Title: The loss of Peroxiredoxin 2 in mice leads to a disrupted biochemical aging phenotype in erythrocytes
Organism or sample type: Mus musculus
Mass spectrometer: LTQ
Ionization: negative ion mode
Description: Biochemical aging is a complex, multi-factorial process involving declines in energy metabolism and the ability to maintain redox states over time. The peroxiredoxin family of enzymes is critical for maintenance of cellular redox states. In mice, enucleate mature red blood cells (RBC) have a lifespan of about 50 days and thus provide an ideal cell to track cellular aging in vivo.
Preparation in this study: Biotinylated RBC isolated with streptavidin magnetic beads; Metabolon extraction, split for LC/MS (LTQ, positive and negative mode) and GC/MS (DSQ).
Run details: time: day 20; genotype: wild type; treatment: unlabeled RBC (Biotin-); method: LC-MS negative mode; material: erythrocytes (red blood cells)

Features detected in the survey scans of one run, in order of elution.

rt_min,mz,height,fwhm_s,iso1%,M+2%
3.87,424.9,1.6e3,3,-,-
3.87,543.4,1.5e3,2,-,-
3.87,499.7,1.4e3,2,-,-
3.87,645.7,1.3e3,3,-,-
3.87,357.5,1.3e3,3,-,-
3.88,331.4,1.6e3,5,-,-
3.88,577.5,1.6e3,5,56,-
3.88,666.1,1.5e3,3,-,-
3.88,375.2,1.4e3,3,-,-
3.88,288.9,1.3e3,12,-,-
3.89,122.4,1.2e4,5,-,-
3.89,313.1,4.0e3,3,-,-
3.89,502.3,2.1e3,5,-,-
3.89,315.2,1.7e3,7,-,-
3.89,304.4,1.5e3,5,-,-
3.89,374.5,2.2e3,8,-,-
3.89,417.2,1.9e3,5,-,-
3.89,450.9,1.4e3,3,-,-
3.90,418.3,3.5e3,15,-,-
3.90,490.5,2.1e3,3,-,-
3.90,226.1,2.1e3,9,-,-
3.90,261.2,2.0e3,5,-,-
3.90,367.3,1.6e3,5,-,-
3.90,596.1,1.5e3,4,-,-
3.90,411.7,1.4e3,6,-,-
3.90,506.6,1.4e3,5,-,-
3.91,334.6,5.3e3,7,21,-
3.91,228.3,5.2e3,8,-,-
3.91,416.8,1.9e3,5,-,-
3.91,434.5,1.9e3,9,-,-
3.91,443.5,1.7e3,5,-,-
3.91,407.9,1.6e3,3,-,-
3.91,324.4,1.6e3,11,-,-
3.91,432.8,1.5e3,9,-,-
3.92,331.0,3.3e3,2,-,-
3.92,479.2,1.6e3,5,-,-
3.92,305.3,1.4e3,4,-,-
3.93,540.3,1.8e3,5,-,-
3.93,484.6,1.8e3,7,-,-
3.93,546.0,1.3e3,4,-,-
3.94,202.3,5.7e3,3,-,-
3.94,327.4,2.3e3,3,-,-
3.94,275.0,2.2e3,4,-,-
3.94,602.0,1.6e3,4,-,-
3.94,452.9,1.5e3,4,-,-
3.94,260.2,1.5e3,5,-,-
3.94,554.3,1.5e3,6,-,-
3.94,463.8,1.4e3,5,-,-
3.95,345.1,3.2e3,4,-,-
3.95,400.3,2.0e3,5,-,-
3.95,346.2,1.8e3,5,-,-
3.95,558.9,1.5e3,3,56,-
3.95,347.2,1.5e3,2,-,-
3.96,339.4,2.8e3,9,-,-
3.96,142.2,2.5e3,9,-,-
3.96,266.3,2.5e3,5,-,-
3.96,325.2,2.5e3,7,-,-
3.96,300.4,2.2e3,6,-,-
3.96,352.2,1.4e3,6,-,-
3.96,242.3,1.3e4,2,-,-
3.96,298.2,6.9e3,2,-,-
3.96,203.1,3.1e3,17,-,-
3.96,340.5,2.2e3,4,-,-
3.96,516.6,2.0e3,3,-,-
3.96,321.8,1.9e3,4,-,-
3.96,511.6,1.3e3,5,-,-
3.97,144.3,5.3e3,3,-,-
3.97,286.6,2.6e3,22,-,-
3.97,341.3,2.6e3,4,-,-
3.97,399.8,2.3e3,4,-,-
3.97,444.0,1.7e3,5,-,-
3.97,465.5,1.6e3,5,-,-
3.97,478.1,1.5e3,7,-,-
3.98,417.7,2.2e3,5,-,-
3.98,481.5,2.0e3,7,-,-
3.98,459.9,1.5e3,5,-,-
3.98,510.2,1.4e3,5,-,-
3.98,720.5,1.3e3,4,-,-
3.99,257.2,3.4e3,14,-,-
3.99,310.5,2.0e3,7,-,-
3.99,445.4,1.5e3,2,-,-
3.99,351.3,1.5e3,4,-,-
3.99,373.5,2.0e3,5,-,-
3.99,612.7,1.7e3,5,-,-
4.00,327.0,4.0e3,6,-,-
4.00,476.6,1.6e3,3,-,-
4.00,332.6,1.5e3,3,-,-
4.00,315.3,1.5e3,5,-,-
4.01,259.2,4.4e3,3,-,-
4.01,500.4,2.1e3,5,-,-
4.01,460.6,1.8e3,6,-,-
4.01,350.1,1.7e3,4,-,-
4.01,622.1,1.4e3,5,-,-
4.02,252.2,3.3e3,2,-,-
4.02,439.9,2.5e3,4,-,-
4.02,239.1,2.4e3,39,-,-
4.02,313.1,1.4e4,2,35,-
4.02,370.8,2.7e3,5,-,-
4.02,296.3,2.6e3,5,-,-
4.02,512.1,2.6e3,4,-,-
